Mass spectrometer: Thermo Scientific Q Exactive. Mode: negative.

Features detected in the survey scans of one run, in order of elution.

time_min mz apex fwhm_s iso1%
2.99 355.153 1.3e5 2 -
2.99 617.274 1.3e5 4 -
2.99 367.153 1.3e5 4 -
2.99 171.056 1.3e5 8 -
2.99 485.092 1.3e5 5 -
2.99 361.181 1.3e5 2 -
2.99 652.383 1.3e5 5 -
2.99 530.695 1.2e5 5 -
2.99 245.093 1.2e5 5 -
2.99 569.365 1.2e5 4 -
2.99 444.206 1.2e5 3 -
2.99 291.145 1.2e5 5 -
2.99 458.240 1.1e5 4 -
2.99 299.150 1.1e5 11 -
2.99 277.129 1.1e5 5 -
2.99 595.288 9.4e5 4 27
2.99 172.098 8.1e5 4 -
2.99 305.160 8.0e5 4 18
2.99 661.275 7.5e5 5 29
2.99 178.051 7.0e5 5 -
2.99 528.308 6.9e5 5 32
2.99 544.268 5.8e5 5 -
2.99 331.176 5.7e5 5 20
2.99 231.077 3.5e5 6 -
2.99 496.268 3.1e5 4 -
2.99 537.664 2.9e5 5 -
2.99 606.312 2.9e5 5 -
2.99 158.082 2.7e5 5 -
2.99 181.077 2.2e5 4 -
2.99 508.249 2.0e5 4 -
2.99 286.210 1.9e5 3 -
2.99 454.111 1.9e5 4 -
2.99 468.218 1.9e5 4 -
2.99 335.172 1.8e5 4 -
2.99 385.223 1.8e5 4 -
2.99 522.252 1.8e5 4 -
2.99 458.348 1.7e5 4 -
2.99 470.281 1.7e5 4 -
2.99 656.370 1.7e5 5 -
2.99 405.205 1.6e5 5 -
